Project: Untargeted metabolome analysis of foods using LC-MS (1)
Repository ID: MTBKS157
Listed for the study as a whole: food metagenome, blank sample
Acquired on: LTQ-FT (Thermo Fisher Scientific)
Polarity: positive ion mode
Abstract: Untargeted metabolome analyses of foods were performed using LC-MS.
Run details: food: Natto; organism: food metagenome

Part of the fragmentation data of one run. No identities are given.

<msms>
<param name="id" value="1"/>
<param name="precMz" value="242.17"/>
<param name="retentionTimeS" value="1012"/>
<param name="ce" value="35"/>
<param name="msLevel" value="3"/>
<mz_array>82.9202 129.0123 196.1932 224.0764</mz_array>
<intensity_array>4 4 100 3</intensity_array>
</msms>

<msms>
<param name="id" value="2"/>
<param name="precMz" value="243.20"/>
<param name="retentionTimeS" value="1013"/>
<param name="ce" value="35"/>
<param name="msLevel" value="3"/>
<mz_array>132.0329 197.0216 224.9773</mz_array>
<intensity_array>5 100 62</intensity_array>
</msms>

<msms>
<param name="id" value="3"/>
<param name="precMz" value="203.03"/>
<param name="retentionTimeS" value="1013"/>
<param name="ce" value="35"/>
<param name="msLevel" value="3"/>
<mz_array>69.9693 105.8372 115.1293 116.0445 156.8989 184.9843</mz_array>
<intensity_array>100 2 4 9 4 54</intensity_array>
</msms>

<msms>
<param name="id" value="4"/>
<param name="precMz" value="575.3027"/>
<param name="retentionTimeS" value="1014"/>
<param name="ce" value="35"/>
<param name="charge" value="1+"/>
<mz_array>188.9259 217.0870 227.2583 234.0575 313.2097 330.2245 331.1755 332.2105 342.2322 343.3057 349.1577 350.2103 415.3388 425.2592 426.3405 443.2189 444.3169 462.2712 539.1357 540.2094 541.3256 557.3248 558.2983 559.2918</mz_array>
<intensity_array>2 9 3 8 7 7 23 3 7 2 42 4 4 7 2 84 25 4 5 5 3 100 55 7</intensity_array>
</msms>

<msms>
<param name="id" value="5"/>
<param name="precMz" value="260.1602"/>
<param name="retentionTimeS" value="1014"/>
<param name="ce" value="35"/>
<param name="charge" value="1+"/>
<mz_array>242.1669 243.0679</mz_array>
<intensity_array>100 87</intensity_array>
</msms>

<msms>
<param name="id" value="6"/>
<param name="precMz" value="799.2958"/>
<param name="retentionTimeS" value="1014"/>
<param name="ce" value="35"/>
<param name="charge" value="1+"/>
<mz_array>295.1998 313.8022 324.9577 342.9431 402.3501 444.0127 467.2314 472.8505 486.9403 487.7239 517.0666 535.0938 556.1724 570.4063 583.4659 595.4979 612.4161 635.3247 636.2798 637.2859 641.5340 652.1579 666.5864 669.6428 693.2568 696.3245 702.9527 713.3433 741.5558 742.3511 745.2978 762.2874 768.5400 780.3918 781.3862 782.1515</mz_array>
<intensity_array>100 4 7 8 7 7 7 3 14 5 4 8 4 8 4 6 13 4 6 6 4 7 9 5 7 5 4 4 5 8 5 4 4 28 16 16</intensity_array>
</msms>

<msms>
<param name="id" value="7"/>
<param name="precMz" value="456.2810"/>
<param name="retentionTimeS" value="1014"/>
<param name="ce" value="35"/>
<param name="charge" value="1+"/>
<mz_array>227.1510 244.1249 245.1244 439.3341</mz_array>
<intensity_array>2 100 14 3</intensity_array>
</msms>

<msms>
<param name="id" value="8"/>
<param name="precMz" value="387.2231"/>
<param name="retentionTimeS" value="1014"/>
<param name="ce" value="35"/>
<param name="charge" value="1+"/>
<mz_array>187.0074 203.1213 254.1814 270.1743 271.9872 369.1715 370.3351 377.8733 378.8070</mz_array>
<intensity_array>12 100 22 3 17 26 3 6 6</intensity_array>
</msms>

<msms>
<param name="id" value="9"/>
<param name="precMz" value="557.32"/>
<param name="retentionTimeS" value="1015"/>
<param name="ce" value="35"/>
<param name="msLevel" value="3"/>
<mz_array>217.1788 226.2013 227.1350 244.0661 285.1243 313.1923 314.2793 331.1400 425.3636 426.4877 443.3578 444.3292 539.3832 540.2966</mz_array>
<intensity_array>3 3 5 4 4 5 3 100 3 2 3 9 12 18</intensity_array>
</msms>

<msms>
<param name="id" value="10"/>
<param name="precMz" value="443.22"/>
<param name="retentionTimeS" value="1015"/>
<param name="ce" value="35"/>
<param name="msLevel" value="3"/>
<mz_array>199.0848 214.9855 217.0956 227.1547 312.3199 330.0356 342.2025 399.4220 415.3989 425.3060</mz_array>
<intensity_array>10 3 100 14 3 25 24 3 7 29</intensity_array>
</msms>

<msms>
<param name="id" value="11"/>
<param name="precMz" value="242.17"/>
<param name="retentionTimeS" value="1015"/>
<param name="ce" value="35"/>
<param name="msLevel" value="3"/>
<mz_array>83.0143 129.0332 196.0729 224.1292</mz_array>
<intensity_array>3 6 100 2</intensity_array>
</msms>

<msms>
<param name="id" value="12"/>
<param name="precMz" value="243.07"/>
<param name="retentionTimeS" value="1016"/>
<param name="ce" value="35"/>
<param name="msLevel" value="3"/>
<mz_array>196.3507 197.0668 225.0477</mz_array>
<intensity_array>33 100 63</intensity_array>
</msms>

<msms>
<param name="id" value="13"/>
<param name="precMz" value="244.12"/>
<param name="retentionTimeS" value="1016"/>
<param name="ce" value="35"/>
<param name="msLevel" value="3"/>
<mz_array>129.9564 147.0330 198.0696 226.1152 227.1636</mz_array>
<intensity_array>8 100 2 9 84</intensity_array>
</msms>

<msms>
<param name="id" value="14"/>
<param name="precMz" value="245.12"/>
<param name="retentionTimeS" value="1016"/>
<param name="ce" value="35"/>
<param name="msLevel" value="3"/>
<mz_array>101.0428 130.0585 130.9882 147.0091 148.0502 199.9826 227.1088 228.0903</mz_array>
<intensity_array>2 12 7 69 86 2 17 100</intensity_array>
</msms>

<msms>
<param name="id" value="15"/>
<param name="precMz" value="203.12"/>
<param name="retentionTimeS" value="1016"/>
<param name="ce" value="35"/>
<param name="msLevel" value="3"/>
<mz_array>69.9712 105.9728 116.0249 156.9195 166.8377 184.9174</mz_array>
<intensity_array>100 3 10 6 3 87</intensity_array>
</msms>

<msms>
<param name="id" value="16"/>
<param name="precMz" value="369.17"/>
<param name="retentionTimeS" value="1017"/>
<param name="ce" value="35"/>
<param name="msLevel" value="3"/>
<mz_array>111.7234 147.0157 179.3145 185.1432 194.8868 197.8436 198.9737 208.8715 212.2480 213.0911 223.0139 226.1477 232.1128 235.2188 252.1550 254.1777 266.2644 268.1511 298.1852 305.7292 323.2413 325.5629 326.4378 334.0622 341.0521 351.4301 359.9077</mz_array>
<intensity_array>6 20 13 45 5 4 10 31 26 7 100 21 11 21 15 38 6 17 51 9 13 26 7 6 3 14 24</intensity_array>
</msms>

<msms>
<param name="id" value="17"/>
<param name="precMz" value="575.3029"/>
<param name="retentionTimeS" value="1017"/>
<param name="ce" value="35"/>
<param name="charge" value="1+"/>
<mz_array>217.0246 227.0734 234.1793 313.1315 314.1205 330.1502 331.1671 332.2694 342.1306 349.1592 350.1401 398.2083 415.1912 425.1886 426.2005 443.2228 444.2244 462.1893 539.3141 540.3246 557.3084 558.2906 559.3393</mz_array>
<intensity_array>7 5 6 7 2 3 27 5 9 44 6 2 3 9 3 88 18 2 4 6 100 50 6</intensity_array>
</msms>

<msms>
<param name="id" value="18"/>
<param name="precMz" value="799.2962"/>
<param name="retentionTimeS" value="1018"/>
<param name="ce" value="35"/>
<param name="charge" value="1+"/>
<mz_array>277.1891 295.1865 385.9868 395.8671 405.9341 443.1932 451.3128 468.5597 487.1286 488.1567 498.4106 506.0952 519.2314 528.4271 535.0581 536.2677 537.4472 577.3096 592.4481 598.3710 612.3453 627.9171 632.1528 662.1884 667.4556 679.4223 700.6008 713.4389 727.3909 736.7546 754.6141 755.4484 762.1131 762.8332 780.5953 781.3710</mz_array>
<intensity_array>3 100 8 3 6 10 7 14 5 9 4 3 3 4 7 6 8 3 5 8 7 7 4 14 6 4 6 8 3 14 9 6 5 8 27 22</intensity_array>
</msms>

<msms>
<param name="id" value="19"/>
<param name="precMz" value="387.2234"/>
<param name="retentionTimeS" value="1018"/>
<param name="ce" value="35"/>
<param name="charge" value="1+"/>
<mz_array>187.1297 203.1537 215.1861 217.1646 254.1491 270.0471 272.1312 288.3324 369.1645 378.2992</mz_array>
<intensity_array>9 100 3 2 18 4 11 3 22 6</intensity_array>
</msms>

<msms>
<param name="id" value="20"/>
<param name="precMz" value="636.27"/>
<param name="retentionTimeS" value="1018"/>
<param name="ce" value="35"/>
<mz_array>241.0660 244.1243 245.0952 246.0691 270.8539 288.9573 306.9656 324.2739 324.9354 341.2089 342.2318 343.0385 349.1509 358.2850 359.2239 360.1510 391.7623 443.2914 465.4620 472.2859 486.2691 486.8818 488.1179 499.3325 504.8262 516.3005 517.3870 521.2195 533.2254 534.0455 599.5947 600.3443 601.3624 617.3588 618.3511 619.4121</mz_array>
<intensity_array>3 27 18 5 3 7 8 14 100 4 5 7 4 16 10 5 6 3 6 4 3 69 3 8 6 4 10 3 5 4 6 5 3 9 42 12</intensity_array>
</msms>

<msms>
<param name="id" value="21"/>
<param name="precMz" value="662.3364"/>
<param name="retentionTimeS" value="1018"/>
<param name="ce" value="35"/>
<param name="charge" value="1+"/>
<mz_array>312.1458 313.1057 321.0346 330.0200 331.1410 383.2429 400.2339 401.2578 415.3445 418.1702 419.2181 425.3052 436.2021 443.2582 444.3395 476.2897 494.1918 512.4279 514.1848 522.2979 529.2535 532.3186 539.2488 540.3240 549.4227 556.8439 557.4701 580.9473 599.5167 609.3340 617.3494 625.8572 626.4677 627.4577 644.2904 645.3976</mz_array>
<intensity_array>5 6 3 7 8 3 8 7 4 29 17 8 85 28 4 12 5 4 5 10 6 4 17 15 11 4 26 3 3 7 3 6 17 16 100 45</intensity_array>
</msms>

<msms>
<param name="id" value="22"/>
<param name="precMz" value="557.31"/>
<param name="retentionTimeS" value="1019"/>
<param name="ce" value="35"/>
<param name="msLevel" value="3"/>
<mz_array>199.0805 226.2848 226.9796 244.1021 258.1739 285.2001 313.2285 314.2662 331.1251 425.2253 443.2142 444.1569 522.3273 539.2963 540.2644</mz_array>
<intensity_array>2 2 3 4 3 4 4 4 100 3 4 7 2 12 16</intensity_array>
</msms>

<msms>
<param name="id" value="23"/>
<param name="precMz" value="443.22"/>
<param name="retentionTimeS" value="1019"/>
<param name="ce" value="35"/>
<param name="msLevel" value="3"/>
<mz_array>130.0827 171.0547 198.9978 217.0701 227.0410 267.1320 312.0371 313.4884 330.1262 342.2380 397.0257 398.1859 415.1977 425.2334</mz_array>
<intensity_array>7 3 13 100 27 4 3 4 26 44 4 4 10 39</intensity_array>
</msms>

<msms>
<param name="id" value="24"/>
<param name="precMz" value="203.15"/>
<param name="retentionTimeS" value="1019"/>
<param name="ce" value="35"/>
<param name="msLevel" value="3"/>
<mz_array>69.9596 116.0915 184.9462</mz_array>
<intensity_array>100 6 21</intensity_array>
</msms>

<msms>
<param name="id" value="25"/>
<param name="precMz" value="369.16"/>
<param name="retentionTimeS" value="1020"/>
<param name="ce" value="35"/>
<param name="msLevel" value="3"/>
<mz_array>155.0821 156.2556 167.2408 184.9605 199.0932 215.2430 219.0756 222.9066 226.2233 254.1515 256.4293 268.0110 296.2194 298.2622 299.8617 317.3494 325.0799 326.2766 340.1150 341.1441 346.1385 351.3249 352.4732 354.3369 361.2770</mz_array>
<intensity_array>6 8 20 93 39 6 12 34 13 52 17 6 13 26 18 51 13 12 52 100 26 97 39 27 11</intensity_array>
</msms>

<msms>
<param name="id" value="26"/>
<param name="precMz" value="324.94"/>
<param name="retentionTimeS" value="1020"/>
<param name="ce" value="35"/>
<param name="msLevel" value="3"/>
<mz_array>99.9916 162.9548 197.5717 301.2020</mz_array>
<intensity_array>59 100 58 49</intensity_array>
</msms>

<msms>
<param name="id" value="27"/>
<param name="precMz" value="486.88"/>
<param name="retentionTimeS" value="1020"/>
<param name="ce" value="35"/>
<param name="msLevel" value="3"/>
<mz_array>162.9500 324.5492 442.2304</mz_array>
<intensity_array>12 29 100</intensity_array>
</msms>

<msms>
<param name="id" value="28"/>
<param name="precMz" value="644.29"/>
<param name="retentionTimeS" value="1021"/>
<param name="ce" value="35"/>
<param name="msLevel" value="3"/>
<mz_array>226.1733 285.0811 303.0804 330.1574 331.0646 348.1824 358.1423 382.3070 384.3959 391.4495 400.1750 401.3129 415.2315 416.1709 418.2364 425.5203 427.2800 443.4103 450.6127 479.3542 494.5554 495.7825 504.2876 509.4964 513.4128 514.3439 531.2314 539.2490 557.4987 582.4635 583.5637 599.4692 608.1205 609.4767 626.3683 627.3192</mz_array>
<intensity_array>6 6 10 13 4 8 4 7 5 5 38 25 5 6 68 5 7 27 4 7 13 6 4 9 5 4 4 24 4 8 4 3 7 26 100 39</intensity_array>
</msms>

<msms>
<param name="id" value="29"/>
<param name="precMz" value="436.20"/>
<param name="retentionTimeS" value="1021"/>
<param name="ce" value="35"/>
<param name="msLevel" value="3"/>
<mz_array>201.9605 202.7500 220.1463 312.9952 331.1765 374.4011 382.2225 400.1630 401.2044 418.2240 419.2534</mz_array>
<intensity_array>2 3 10 14 19 3 2 23 13 100 28</intensity_array>
</msms>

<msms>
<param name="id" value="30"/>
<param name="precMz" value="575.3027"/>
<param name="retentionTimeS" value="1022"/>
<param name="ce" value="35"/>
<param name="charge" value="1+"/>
<mz_array>199.1733 217.0631 227.0698 234.0676 313.0995 330.2564 331.1625 342.3312 349.1320 415.3279 425.1979 443.2401 462.3701 539.2237 540.3362 557.2581 558.3503</mz_array>
<intensity_array>2 10 5 6 6 6 28 10 42 3 12 89 3 6 6 100 25</intensity_array>
</msms>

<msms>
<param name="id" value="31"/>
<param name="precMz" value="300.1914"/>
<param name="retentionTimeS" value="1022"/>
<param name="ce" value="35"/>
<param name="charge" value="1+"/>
<mz_array>183.0481 187.0534 211.0253 282.1168</mz_array>
<intensity_array>13 100 78 3</intensity_array>
</msms>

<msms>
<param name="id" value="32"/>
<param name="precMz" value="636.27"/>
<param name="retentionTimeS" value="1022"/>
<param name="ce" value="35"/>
<mz_array>244.1287 245.1101 248.8135 271.0599 288.9091 304.2379 325.0687 331.1131 340.2797 341.2958 342.4177 343.0259 349.1827 358.2518 359.2247 391.2157 392.2440 393.3514 455.9598 473.9080 481.3486 486.9578 489.1859 490.2085 498.2639 504.8577 517.3413 529.1843 533.0266 534.1454 536.1019 599.3907 600.3818 617.3229 618.2933 619.3466</mz_array>
<intensity_array>45 18 3 4 7 3 100 8 4 3 7 6 5 19 16 7 5 4 3 3 4 80 10 3 3 9 3 4 5 4 4 7 7 19 46 10</intensity_array>
</msms>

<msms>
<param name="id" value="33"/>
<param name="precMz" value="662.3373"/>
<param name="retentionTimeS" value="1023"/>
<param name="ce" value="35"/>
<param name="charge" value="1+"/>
<mz_array>226.8572 242.1366 312.3231 313.1797 321.1899 330.4083 331.1958 341.2523 397.4511 400.2645 401.1910 415.2837 418.1783 419.2731 425.2392 436.2716 443.2711 444.1357 476.3036 514.0709 522.1523 532.2272 539.3503 540.3731 548.3775 549.2772 557.2501 575.4560 599.6048 608.0805 609.4865 617.1913 626.3410 627.3215 644.3369 645.3129</mz_array>
<intensity_array>4 3 4 3 4 3 6 6 3 6 5 3 23 15 8 85 31 3 10 6 8 4 15 16 3 12 25 3 6 3 6 4 14 18 100 44</intensity_array>
</msms>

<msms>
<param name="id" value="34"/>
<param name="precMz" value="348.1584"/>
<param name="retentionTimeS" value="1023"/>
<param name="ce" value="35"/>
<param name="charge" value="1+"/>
<mz_array>130.0954 132.8751 147.0820 149.9567 155.0452 171.1095 181.1120 198.9582 216.0594 234.1656 245.1322 247.1762 302.9247 304.2491 312.2993 330.2405 333.3778 339.2101</mz_array>
<intensity_array>2 3 5 22 4 24 4 100 4 6 2 67 4 18 6 32 3 4</intensity_array>
</msms>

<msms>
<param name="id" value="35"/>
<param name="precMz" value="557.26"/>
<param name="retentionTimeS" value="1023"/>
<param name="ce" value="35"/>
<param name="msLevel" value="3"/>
<mz_array>226.4392 227.1351 285.2751 313.1233 314.2603 324.2901 331.1388 425.0894 426.3403 443.3427 444.3429 522.5681 539.2637 540.2814</mz_array>
<intensity_array>3 4 4 3 4 2 100 3 3 7 12 2 10 17</intensity_array>
</msms>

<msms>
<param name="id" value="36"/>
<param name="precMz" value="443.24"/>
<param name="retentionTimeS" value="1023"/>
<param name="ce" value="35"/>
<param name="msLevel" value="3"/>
<mz_array>130.1386 171.0809 199.2051 217.0629 227.0854 312.1372 330.1172 342.2677 397.2920 398.1139 399.2549 425.2206</mz_array>
<intensity_array>2 5 7 100 21 4 24 27 5 4 3 29</intensity_array>
</msms>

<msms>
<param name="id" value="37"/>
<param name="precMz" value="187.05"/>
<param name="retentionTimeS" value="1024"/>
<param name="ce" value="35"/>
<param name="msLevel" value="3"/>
<mz_array>69.9661 141.0782 169.0619</mz_array>
<intensity_array>100 8 5</intensity_array>
</msms>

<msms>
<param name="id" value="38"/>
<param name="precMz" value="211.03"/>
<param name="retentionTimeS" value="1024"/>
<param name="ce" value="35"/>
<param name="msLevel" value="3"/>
<mz_array>69.7973 126.0195 143.1116 183.0688</mz_array>
<intensity_array>2 3 4 100</intensity_array>
</msms>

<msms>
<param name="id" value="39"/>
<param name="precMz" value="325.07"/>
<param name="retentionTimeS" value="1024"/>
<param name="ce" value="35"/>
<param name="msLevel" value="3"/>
<mz_array>102.7372 163.0369 228.0034 307.0171</mz_array>
<intensity_array>61 100 81 65</intensity_array>
</msms>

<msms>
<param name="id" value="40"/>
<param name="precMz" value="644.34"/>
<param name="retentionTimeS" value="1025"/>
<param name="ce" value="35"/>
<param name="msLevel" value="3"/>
<mz_array>227.1522 286.2222 300.1396 313.1570 314.1617 330.0842 330.9972 339.0030 345.3542 356.2868 382.2806 383.2622 394.1055 400.2494 418.3156 426.0706 442.9756 443.7661 458.3410 478.1947 486.3617 494.2382 495.1811 496.2989 498.3369 516.2872 521.9985 527.3775 531.1598 539.5001 599.5676 608.2012 609.1668 610.1537 626.4086 627.2706</mz_array>
<intensity_array>3 4 3 3 4 3 5 3 4 8 3 15 6 4 56 9 11 3 8 3 3 8 3 7 8 5 3 5 8 12 15 21 17 8 100 18</intensity_array>
</msms>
